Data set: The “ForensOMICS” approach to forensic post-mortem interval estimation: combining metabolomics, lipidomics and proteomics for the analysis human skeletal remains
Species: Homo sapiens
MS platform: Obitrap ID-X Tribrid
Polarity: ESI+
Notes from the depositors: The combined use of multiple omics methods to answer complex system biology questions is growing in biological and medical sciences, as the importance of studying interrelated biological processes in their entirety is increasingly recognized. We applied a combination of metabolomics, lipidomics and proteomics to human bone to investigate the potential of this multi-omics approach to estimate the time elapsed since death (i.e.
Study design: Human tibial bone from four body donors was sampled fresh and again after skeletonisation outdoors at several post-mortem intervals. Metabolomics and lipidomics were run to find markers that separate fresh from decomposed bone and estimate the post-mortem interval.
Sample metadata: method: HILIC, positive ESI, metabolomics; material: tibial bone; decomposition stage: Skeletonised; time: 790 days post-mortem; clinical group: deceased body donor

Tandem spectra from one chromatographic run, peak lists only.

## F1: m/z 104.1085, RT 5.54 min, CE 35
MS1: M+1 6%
{"x": [58.0648, 59.0726, 60.0804, 104.1065], "ab": [20, 4, 55, 100]}

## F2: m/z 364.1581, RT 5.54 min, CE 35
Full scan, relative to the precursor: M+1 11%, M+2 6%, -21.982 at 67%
{"x": [75.0180, 83.0975, 132.0649, 135.8463, 178.1199, 208.1045, 346.1475, 364.1582], "ab": [2, 2, 3, 3, 2, 5, 5, 100]}

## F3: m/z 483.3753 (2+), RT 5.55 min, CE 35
{"x": [101.8326, 108.7878, 109.1150, 114.7915, 115.0029, 133.0852, 139.0273, 143.0947, 173.4615, 177.1691, 181.2086, 281.5954, 283.1738, 341.0931, 349.5493, 465.4237, 630.2184, 731.9291, 953.0720], "ab": [5, 7, 6, 8, 6, 18, 7, 8, 100, 9, 9, 8, 10, 9, 11, 10, 11, 12, 10]}

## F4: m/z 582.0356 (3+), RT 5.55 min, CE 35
{"x": [147.3396, 147.3475, 147.3567, 147.3651, 147.3737, 147.3822, 173.4595, 177.1116, 194.6610, 221.1371, 282.2791, 311.3473, 359.5486, 537.5333, 560.5339, 570.4572, 1055.3394, 1231.8522, 1253.4106, 1374.0020, 1642.6572, 1680.5637], "ab": [44, 47, 79, 68, 45, 42, 63, 100, 40, 47, 46, 37, 35, 54, 37, 39, 36, 41, 41, 48, 50, 46]}

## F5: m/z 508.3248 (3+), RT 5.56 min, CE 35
{"x": [129.4720, 133.0852, 134.8689, 143.3981, 173.4608, 177.1115, 188.4520, 199.6253, 332.7800, 343.4491, 368.6811, 369.1545, 442.6800, 486.7351, 491.4294, 685.9116, 1210.9901, 1290.3009], "ab": [5, 29, 4, 4, 100, 15, 6, 7, 7, 6, 6, 6, 6, 7, 24, 7, 6, 7]}

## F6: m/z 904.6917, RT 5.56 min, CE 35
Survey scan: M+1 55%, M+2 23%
{"x": [107.9817, 117.1008, 133.0851, 158.0420, 296.0203, 305.0074, 391.3578], "ab": [75, 66, 93, 74, 88, 100, 90]}

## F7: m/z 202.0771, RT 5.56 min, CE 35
{"x": [103.0672, 106.0503, 142.8220, 202.0769], "ab": [3, 3, 3, 100]}

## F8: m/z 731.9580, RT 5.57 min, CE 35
{"x": [87.0442, 89.0599, 133.0862, 143.1193, 177.1120, 221.1382, 292.8676, 436.7039, 555.0840, 720.8608], "ab": [38, 100, 71, 14, 23, 19, 15, 16, 14, 14]}

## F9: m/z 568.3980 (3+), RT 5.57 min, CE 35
{"x": [158.9483, 173.4609, 177.1116, 212.1502, 219.0073, 221.1372, 222.7236, 227.6885, 228.0916, 236.0981, 254.4141, 284.3875, 325.7064, 380.2447, 441.4607, 457.0372, 528.1308, 551.4495, 557.7612, 793.4026, 955.0475, 1494.8207], "ab": [10, 100, 18, 11, 10, 14, 11, 11, 12, 11, 12, 13, 11, 12, 11, 11, 12, 37, 14, 13, 13, 13]}

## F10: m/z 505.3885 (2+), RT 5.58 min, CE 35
{"x": [99.6021, 114.0040, 127.7495, 130.8327, 133.0852, 149.1720, 173.4567, 173.4663, 177.1113, 199.1250, 221.1375, 222.0059, 231.3453, 275.8698, 362.2210, 371.2265, 415.2534, 480.0522, 547.3301, 606.5385, 821.7108], "ab": [8, 9, 10, 12, 100, 15, 94, 68, 51, 17, 30, 15, 15, 15, 44, 16, 20, 19, 25, 15, 17]}

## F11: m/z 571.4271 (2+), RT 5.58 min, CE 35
{"x": [133.0851, 164.3231, 168.3424, 173.4624, 177.1113, 192.8876, 199.1238, 209.1413, 221.1381, 221.6395, 273.6760, 292.5163, 313.4271, 371.2305, 405.2887, 406.7474, 432.2468, 526.3281, 563.4120, 599.1336, 920.2319, 994.7550], "ab": [79, 12, 11, 100, 40, 10, 16, 12, 15, 15, 13, 12, 10, 11, 10, 11, 11, 13, 11, 13, 12, 12]}

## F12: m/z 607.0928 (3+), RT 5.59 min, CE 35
{"x": [146.1617, 147.3148, 147.3407, 147.3483, 147.3577, 147.3661, 147.3742, 166.3304, 173.4606, 177.1113, 183.9525, 221.1377, 227.1552, 297.0758, 385.3673, 420.9713, 534.4939, 591.3554, 642.4344, 974.7745, 1168.8492, 1339.6708], "ab": [22, 25, 39, 37, 50, 33, 31, 23, 54, 75, 23, 27, 25, 28, 26, 30, 26, 100, 26, 31, 45, 29]}

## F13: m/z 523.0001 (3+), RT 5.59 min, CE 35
{"x": [133.0852, 173.4583, 173.4673, 173.4765, 177.1115, 203.7862, 221.1373, 242.1277, 335.4770, 401.8717, 415.3467, 474.1761, 570.8665, 793.8243, 869.7449, 917.1639, 945.1993, 978.7980, 1076.1191, 1119.4474, 1339.6154, 1424.1821], "ab": [57, 100, 18, 14, 21, 12, 27, 13, 15, 12, 14, 13, 13, 14, 13, 14, 15, 18, 18, 14, 14, 17]}

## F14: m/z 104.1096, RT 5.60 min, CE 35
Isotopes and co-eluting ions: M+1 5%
{"x": [58.0648, 59.0726, 60.0804, 104.1065], "ab": [16, 3, 51, 100]}

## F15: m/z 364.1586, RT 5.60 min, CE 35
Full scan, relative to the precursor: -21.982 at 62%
{"x": [82.0631, 109.0137, 110.9015, 120.0804, 151.0959, 364.1585], "ab": [14, 14, 15, 20, 19, 100]}

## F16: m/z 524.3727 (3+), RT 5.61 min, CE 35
{"x": [133.0854, 141.2056, 170.2702, 173.4595, 177.1121, 197.1287, 216.4919, 226.1182, 236.6095, 243.1445, 246.3500, 255.1939, 282.1448, 351.5591, 403.2282, 450.2338, 468.4944, 503.6574, 507.4237, 1088.9353, 1392.5419, 1474.3110], "ab": [23, 9, 9, 100, 15, 11, 10, 11, 11, 16, 11, 10, 14, 11, 12, 21, 11, 13, 50, 12, 12, 13]}

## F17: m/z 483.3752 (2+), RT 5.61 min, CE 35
{"x": [97.1571, 97.1963, 102.9574, 105.8149, 108.4434, 109.0482, 109.4611, 123.7171, 133.0851, 136.1764, 165.6133, 173.4609, 177.1116, 226.5862, 228.1618, 284.1771, 289.6627, 382.1021, 396.2277, 579.1797], "ab": [5, 5, 6, 6, 6, 7, 5, 8, 25, 7, 10, 100, 12, 10, 8, 12, 10, 10, 12, 10]}

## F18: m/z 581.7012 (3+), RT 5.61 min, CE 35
{"x": [147.3350, 147.3423, 147.3520, 147.3608, 147.3696, 147.3781, 147.3862, 163.3982, 173.4581, 173.4659, 177.1115, 187.9648, 190.5412, 197.9094, 221.1374, 232.3974, 246.3747, 282.2781, 284.1783, 537.5332, 1415.4424, 1444.3225], "ab": [28, 46, 55, 72, 43, 34, 27, 27, 58, 42, 39, 31, 33, 27, 46, 34, 32, 77, 33, 100, 35, 42]}

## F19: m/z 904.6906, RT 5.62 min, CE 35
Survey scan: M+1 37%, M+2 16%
{"x": [95.0782, 95.8842, 95.9540, 125.8705, 133.0851, 170.0024, 241.7509, 261.7516, 292.9690, 297.0338, 332.9170, 345.9896, 398.7555, 423.7134, 435.5123, 551.9814, 568.8732, 653.2947, 888.6664], "ab": [47, 45, 41, 54, 100, 61, 75, 73, 81, 80, 87, 80, 81, 95, 82, 96, 89, 80, 93]}

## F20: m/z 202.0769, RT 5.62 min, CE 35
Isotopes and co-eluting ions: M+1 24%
{"x": [56.8837, 63.8903, 65.2622, 67.7124, 73.0563, 73.3839, 119.6240, 148.7819, 173.4484, 173.4549, 173.4618, 173.4682, 173.4745, 179.7107, 186.3638, 202.0769], "ab": [3, 3, 3, 3, 2, 2, 3, 3, 5, 4, 16, 3, 3, 3, 3, 100]}

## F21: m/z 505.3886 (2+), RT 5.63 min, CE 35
{"x": [119.0502, 133.0851, 135.3827, 144.3506, 144.6751, 149.3018, 153.1429, 173.4592, 177.1114, 199.1246, 213.2308, 221.1372, 222.0462, 362.2213, 362.7223, 471.1857, 503.3020, 547.3314, 647.1706, 806.6511, 851.2630, 1002.0787], "ab": [11, 100, 11, 11, 11, 11, 12, 38, 28, 31, 13, 26, 14, 34, 22, 14, 16, 17, 18, 17, 15, 17]}

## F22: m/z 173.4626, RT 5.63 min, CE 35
{"x": [57.0696, 57.0880, 70.0648, 144.1578], "ab": [100, 90, 84, 90]}

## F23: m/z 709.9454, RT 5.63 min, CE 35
{"x": [87.0440, 89.0599, 108.9822, 116.1584, 133.0863, 141.8792, 177.1123, 195.1141, 199.1256, 221.1388, 223.7423, 276.8534, 280.8179, 423.2798, 439.2055, 440.2077, 496.2696, 646.6475, 664.4600], "ab": [17, 100, 11, 9, 55, 10, 21, 10, 15, 14, 10, 11, 10, 11, 15, 22, 22, 12, 30]}

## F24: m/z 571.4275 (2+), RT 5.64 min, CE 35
{"x": [133.0853, 134.0887, 135.6580, 156.3012, 173.4549, 173.4639, 177.1113, 177.5938, 178.1145, 189.7752, 206.3404, 221.1370, 222.5683, 239.5429, 265.1633, 289.2274, 310.0974, 406.8813, 436.7697, 563.4135, 679.4089, 1066.9047], "ab": [74, 9, 8, 9, 24, 100, 33, 9, 9, 8, 9, 21, 10, 9, 12, 9, 9, 12, 12, 18, 13, 11]}

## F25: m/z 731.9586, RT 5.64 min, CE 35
{"x": [86.1046, 87.0442, 89.0598, 98.9986, 102.0099, 133.0862, 144.1620, 177.1121, 180.1755, 221.1387, 359.1644, 429.3417, 678.1521], "ab": [11, 35, 100, 13, 11, 71, 11, 27, 11, 13, 11, 12, 14]}

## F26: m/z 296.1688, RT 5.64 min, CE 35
{"x": [97.8996, 108.9949, 130.0016, 155.9206, 204.7615, 236.1360], "ab": [39, 32, 32, 33, 30, 100]}

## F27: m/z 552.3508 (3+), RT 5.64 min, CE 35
{"x": [136.5790, 147.3310, 147.3401, 147.3492, 147.3581, 147.3678, 147.3758, 147.3854, 173.4572, 173.4644, 177.1113, 199.1252, 221.1376, 249.0412, 269.7776, 277.9407, 314.3614, 370.7812, 392.0113, 535.4549, 608.3867], "ab": [14, 15, 20, 26, 37, 26, 26, 24, 31, 28, 71, 19, 29, 19, 24, 21, 22, 19, 20, 100, 20]}

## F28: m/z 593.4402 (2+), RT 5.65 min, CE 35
{"x": [110.1323, 117.0904, 121.4691, 122.9447, 124.1961, 130.5549, 133.0853, 141.8708, 156.9372, 173.4588, 177.1113, 236.4197, 250.0705, 259.0330, 332.7035, 451.0555, 587.4564, 937.2284], "ab": [18, 32, 21, 22, 19, 23, 76, 24, 22, 100, 40, 27, 30, 29, 30, 28, 32, 27]}

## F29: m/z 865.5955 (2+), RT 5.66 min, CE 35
{"x": [173.4595, 173.4694, 204.3271, 211.9317, 212.9200, 316.9512, 382.6414, 393.7708, 514.3333, 516.2234, 643.5533, 664.6188, 734.4068, 778.8542, 966.5079, 971.1282, 1192.0167, 1395.4094, 1409.5746, 1434.3262, 1560.5710, 1598.0485], "ab": [100, 15, 7, 7, 8, 7, 8, 7, 8, 8, 8, 9, 8, 7, 8, 7, 8, 9, 8, 8, 9, 9]}

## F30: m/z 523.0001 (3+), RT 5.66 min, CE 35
{"x": [133.0851, 133.0902, 166.4939, 170.5282, 172.0411, 173.4585, 177.1113, 193.2666, 199.1242, 205.1279, 211.9419, 221.1380, 228.4594, 247.3169, 270.8092, 287.9062, 306.8655, 365.0237, 560.9881, 575.4404, 626.5240, 1448.6063], "ab": [36, 9, 7, 8, 7, 100, 22, 8, 16, 8, 8, 28, 8, 8, 9, 8, 7, 9, 9, 10, 10, 10]}

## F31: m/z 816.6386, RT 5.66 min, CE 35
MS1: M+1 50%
{"x": [89.0592, 129.0308, 133.0853, 230.9370, 268.7664, 377.7056, 461.6748, 579.7554, 723.3447, 800.6118], "ab": [100, 44, 75, 54, 51, 55, 57, 65, 67, 74]}

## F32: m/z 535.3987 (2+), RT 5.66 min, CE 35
{"x": [116.9580, 133.0853, 147.0380, 147.3466, 147.3557, 147.3660, 147.3752, 147.3835, 151.3091, 162.8253, 163.8075, 164.0937, 173.4626, 177.1116, 183.9642, 309.7895, 360.4352, 471.7976, 489.8039, 639.8772, 640.0826, 670.5948], "ab": [19, 100, 20, 39, 43, 54, 29, 20, 22, 30, 21, 25, 54, 36, 23, 23, 26, 36, 43, 33, 30, 35]}

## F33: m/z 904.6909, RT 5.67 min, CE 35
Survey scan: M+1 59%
{"x": [100.9816, 106.8697, 107.8912, 184.9612, 201.1463, 299.3725, 667.5580, 860.6863], "ab": [55, 61, 49, 73, 90, 82, 100, 87]}

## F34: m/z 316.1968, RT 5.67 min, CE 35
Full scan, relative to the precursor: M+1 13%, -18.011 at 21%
{"x": [70.0647, 134.1477, 172.1073, 179.9864, 316.1971], "ab": [52, 18, 57, 16, 100]}

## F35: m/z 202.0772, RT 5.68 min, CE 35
{"x": [55.1029, 56.0260, 58.4457, 66.1548, 68.4969, 80.1230, 95.6516, 97.8023, 102.0908, 105.5013, 120.4092, 163.3563, 173.4606, 202.0769], "ab": [3, 4, 4, 3, 3, 4, 3, 3, 5, 3, 3, 3, 33, 100]}

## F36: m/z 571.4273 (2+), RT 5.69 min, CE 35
{"x": [133.0852, 173.4570, 173.4656, 177.1114, 199.6250, 221.1367, 221.6384, 285.2254, 340.4017, 343.2901, 428.7624, 493.6328, 563.4153, 740.4634, 777.4761, 784.4946, 826.8303, 866.2332, 900.5568, 1074.9124, 1126.8367, 1133.3914], "ab": [100, 21, 21, 31, 13, 16, 16, 15, 13, 16, 19, 14, 35, 15, 16, 16, 13, 16, 14, 14, 14, 13]}

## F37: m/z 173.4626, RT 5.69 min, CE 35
{"x": [51.9045, 53.9459, 64.8866, 65.9109, 70.0647, 78.9081, 137.1646], "ab": [85, 80, 99, 94, 89, 91, 100]}

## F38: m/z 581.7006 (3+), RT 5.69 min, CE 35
{"x": [147.2551, 147.3438, 147.3522, 147.3611, 147.3699, 147.3788, 173.4585, 173.4675, 177.1114, 189.9734, 219.7227, 240.3657, 282.2783, 294.7335, 340.4899, 401.2837, 537.5333, 596.7704, 724.5507, 946.9358, 960.5941, 1023.0832], "ab": [28, 34, 39, 62, 45, 27, 38, 28, 100, 26, 30, 30, 65, 31, 29, 33, 54, 33, 31, 37, 34, 33]}

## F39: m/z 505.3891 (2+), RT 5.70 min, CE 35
{"x": [133.0852, 171.8211, 173.4609, 177.1113, 179.6049, 207.2680, 221.1377, 244.1419, 255.6645, 274.5877, 295.5366, 341.3404, 362.2221, 362.6134, 362.7225, 383.7567, 547.3324, 623.9948, 768.2560, 816.6376, 818.1567, 842.6517], "ab": [100, 12, 38, 51, 13, 12, 22, 13, 13, 13, 12, 15, 33, 13, 14, 14, 19, 14, 16, 13, 15, 14]}

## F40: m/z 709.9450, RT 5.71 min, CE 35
{"x": [87.0442, 89.0598, 133.0862, 177.1121, 195.0013, 221.1388, 225.9944, 287.1605, 326.0274, 373.3494, 445.4597, 496.2725, 652.4105, 664.4592], "ab": [25, 100, 54, 22, 9, 14, 10, 9, 10, 13, 11, 19, 11, 16]}

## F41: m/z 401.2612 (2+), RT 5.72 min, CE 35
{"x": [89.0591, 133.0852, 159.4399, 162.5537, 173.4608, 212.8318, 228.8922, 234.0444, 236.9316, 247.4921, 265.7291, 284.1591, 313.1504, 373.9169, 381.1545, 392.9582, 409.9272, 458.6479, 463.0720, 467.7945, 479.0071, 551.0829], "ab": [15, 14, 10, 9, 100, 11, 9, 10, 10, 9, 10, 11, 16, 11, 9, 10, 10, 10, 10, 11, 11, 9]}

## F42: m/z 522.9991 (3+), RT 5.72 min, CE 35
{"x": [133.0851, 158.1036, 161.1372, 164.2337, 173.4550, 173.4640, 177.1116, 199.1251, 218.8148, 221.1375, 267.2130, 270.6219, 301.6729, 307.2957, 318.8305, 438.3698, 643.5830, 701.0462, 1044.0146, 1190.6526, 1332.2953, 1393.3518], "ab": [34, 8, 8, 8, 26, 100, 25, 14, 11, 19, 11, 11, 11, 9, 11, 10, 14, 13, 13, 12, 11, 12]}

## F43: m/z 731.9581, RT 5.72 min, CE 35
{"x": [87.0440, 89.0598, 110.9002, 133.0861, 177.1126, 221.1385, 329.9453, 407.6988, 593.5279, 635.9623, 654.9996], "ab": [14, 100, 12, 59, 31, 13, 13, 11, 12, 13, 15]}

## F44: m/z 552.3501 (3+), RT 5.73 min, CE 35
{"x": [153.3154, 172.0735, 173.4561, 173.4656, 177.1114, 184.3442, 199.1234, 262.3233, 309.3510, 361.2148, 404.4431, 405.5475, 424.3072, 438.8781, 452.5038, 470.6203, 535.4553, 782.0912, 910.8577, 929.4980, 1249.5896, 1594.5718], "ab": [17, 16, 83, 100, 42, 17, 21, 21, 18, 20, 21, 22, 19, 20, 18, 22, 87, 21, 21, 22, 27, 21]}

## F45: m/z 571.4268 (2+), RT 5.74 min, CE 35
{"x": [107.4318, 109.2317, 114.5851, 116.4991, 133.0851, 146.7921, 150.1841, 151.2600, 170.3538, 173.4547, 173.4638, 177.1111, 177.6664, 211.8856, 252.1813, 281.3443, 309.1899, 416.9436, 499.8207, 589.5819, 738.9274, 1094.5045], "ab": [5, 6, 5, 7, 34, 7, 7, 7, 7, 18, 100, 9, 7, 9, 10, 9, 10, 9, 9, 9, 9, 12]}

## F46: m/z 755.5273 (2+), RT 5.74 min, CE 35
{"x": [133.0851, 139.1230, 149.9432, 173.4528, 173.4626, 177.1108, 194.5152, 221.1369, 249.3818, 265.1633, 279.2606, 357.3349, 400.3726, 474.1175, 518.5601, 533.2679, 747.5134, 942.7073], "ab": [35, 6, 6, 14, 100, 13, 8, 11, 7, 10, 8, 11, 9, 9, 8, 8, 16, 8]}

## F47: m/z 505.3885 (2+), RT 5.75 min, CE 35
{"x": [101.7740, 108.5872, 112.3417, 120.4426, 124.0804, 130.4358, 133.0851, 134.0884, 153.9790, 167.5866, 173.4598, 177.1112, 184.1673, 199.1244, 221.1361, 246.4896, 362.2215, 362.7214, 438.3843, 503.3064, 635.3855], "ab": [6, 7, 8, 10, 9, 9, 100, 11, 11, 10, 27, 54, 11, 20, 21, 11, 42, 16, 14, 16, 16]}

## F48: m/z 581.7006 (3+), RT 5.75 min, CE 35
{"x": [147.3333, 147.3419, 147.3499, 147.3596, 147.3676, 147.3765, 147.3848, 158.7341, 173.4574, 173.4647, 177.1114, 199.0697, 227.9932, 242.1483, 282.2782, 389.7241, 537.5335, 640.2404], "ab": [46, 57, 50, 95, 82, 51, 43, 37, 71, 78, 91, 50, 40, 52, 100, 50, 63, 58]}

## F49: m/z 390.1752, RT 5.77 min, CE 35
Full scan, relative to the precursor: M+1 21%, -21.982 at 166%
{"x": [248.0998, 286.8759, 361.4287, 372.1630, 390.1739], "ab": [4, 3, 3, 5, 100]}

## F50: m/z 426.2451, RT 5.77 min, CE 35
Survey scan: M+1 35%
{"x": [117.8910, 133.9002, 138.9364, 252.0886, 381.1139], "ab": [100, 82, 74, 79, 98]}

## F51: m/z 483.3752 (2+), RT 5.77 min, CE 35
{"x": [133.0853, 147.3392, 147.3485, 147.3576, 147.3675, 147.3774, 148.0647, 156.7027, 173.4568, 173.4635, 177.1115, 180.2614, 187.5348, 205.6513, 215.8396, 240.3844, 283.8919, 325.2497, 340.2079, 412.0154, 494.9706, 680.7778], "ab": [100, 27, 38, 79, 38, 30, 27, 27, 36, 34, 51, 29, 35, 27, 27, 34, 30, 28, 56, 27, 34, 36]}

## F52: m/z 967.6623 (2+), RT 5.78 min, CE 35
{"x": [159.1238, 173.4622, 202.0596, 324.7785, 346.0143, 361.3094, 395.5757, 429.5641, 441.7654, 441.8036, 1143.7028, 1307.4572, 1623.4188, 1689.7666], "ab": [16, 100, 18, 23, 24, 26, 23, 21, 19, 22, 24, 33, 29, 24]}

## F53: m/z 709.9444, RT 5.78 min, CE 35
{"x": [87.0442, 89.0598, 97.9429, 102.0674, 133.0862, 177.1124, 221.1394, 512.8590, 592.1158, 608.3956, 631.1682, 664.4607], "ab": [29, 100, 11, 15, 68, 24, 16, 10, 11, 11, 10, 27]}

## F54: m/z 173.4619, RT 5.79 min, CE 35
{"x": [63.9962, 70.0648, 73.1012, 114.8912, 116.0700, 121.9764, 128.0285, 148.8687], "ab": [62, 75, 65, 59, 100, 66, 65, 60]}

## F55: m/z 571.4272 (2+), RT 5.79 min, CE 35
{"x": [117.0905, 133.0852, 134.0887, 172.3635, 173.4589, 177.1115, 179.8078, 199.1243, 206.2273, 221.1372, 233.6716, 246.0955, 308.2959, 309.1886, 385.3678, 428.7614, 440.4019, 458.4634, 626.0099, 905.6985, 981.4755, 1044.1532], "ab": [9, 83, 8, 8, 100, 27, 8, 11, 8, 16, 10, 7, 9, 12, 10, 13, 10, 9, 11, 11, 9, 9]}

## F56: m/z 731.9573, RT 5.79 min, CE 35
{"x": [85.0247, 87.0442, 89.0598, 113.9902, 128.8727, 133.0862, 177.1125, 199.1257, 221.1385, 248.2234, 292.7127, 456.5156], "ab": [11, 37, 100, 13, 12, 86, 26, 12, 18, 13, 12, 12]}

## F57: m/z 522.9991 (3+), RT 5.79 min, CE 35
{"x": [133.0852, 133.0904, 140.3584, 147.3414, 147.3505, 147.3592, 147.3692, 147.3774, 147.3946, 173.4616, 177.1114, 197.0294, 204.7667, 207.6374, 221.1376, 368.0496, 379.9722, 388.6575, 420.5819, 571.4230, 679.4129, 1474.3989], "ab": [100, 17, 13, 25, 31, 34, 19, 22, 23, 41, 67, 17, 20, 19, 27, 23, 21, 18, 21, 20, 29, 24]}

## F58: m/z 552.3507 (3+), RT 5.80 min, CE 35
{"x": [144.5546, 147.2382, 161.6536, 173.4578, 173.4669, 177.1113, 215.7038, 221.1377, 265.1630, 330.6872, 341.4865, 362.5523, 372.5462, 535.4551, 567.7419], "ab": [9, 10, 11, 100, 33, 55, 13, 20, 15, 13, 12, 13, 13, 62, 16]}

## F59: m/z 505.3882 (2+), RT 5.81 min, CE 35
{"x": [133.0852, 147.7007, 160.9623, 173.4613, 177.1111, 177.4768, 177.8962, 181.8746, 196.0683, 199.1247, 212.1963, 221.1372, 221.8031, 247.4656, 265.1644, 272.2119, 309.3115, 362.2217, 395.0915, 547.3314, 631.4999, 833.0778], "ab": [47, 7, 7, 100, 27, 7, 6, 7, 7, 11, 10, 17, 7, 8, 7, 7, 9, 26, 7, 13, 8, 8]}

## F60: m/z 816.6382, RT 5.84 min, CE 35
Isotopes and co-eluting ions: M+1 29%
{"x": [89.0591, 92.9898, 95.9776, 104.9825, 133.0850, 133.9816, 265.7942, 334.0135, 334.8338, 398.3346, 801.9676], "ab": [100, 43, 40, 51, 71, 65, 70, 72, 80, 83, 91]}

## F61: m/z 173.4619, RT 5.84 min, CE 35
{"x": [53.0657, 70.0648, 115.9842, 126.8297, 159.8701], "ab": [40, 100, 44, 38, 38]}

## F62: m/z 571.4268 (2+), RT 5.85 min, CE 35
{"x": [115.9618, 117.0907, 120.0035, 127.6964, 133.0853, 157.2896, 173.4618, 177.1116, 216.5053, 221.1379, 245.1781, 246.7911, 330.0333, 563.4132, 929.3141], "ab": [9, 12, 8, 9, 53, 10, 100, 22, 14, 18, 10, 11, 12, 18, 14]}

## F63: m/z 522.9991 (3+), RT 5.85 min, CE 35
{"x": [133.0852, 145.5938, 173.4592, 177.1113, 199.1243, 221.1380, 242.8147, 249.6329, 265.1632, 302.4213, 593.7833, 598.5980, 651.6934, 790.0830, 1484.9460], "ab": [32, 7, 100, 16, 8, 11, 7, 9, 10, 9, 8, 8, 8, 9, 10]}
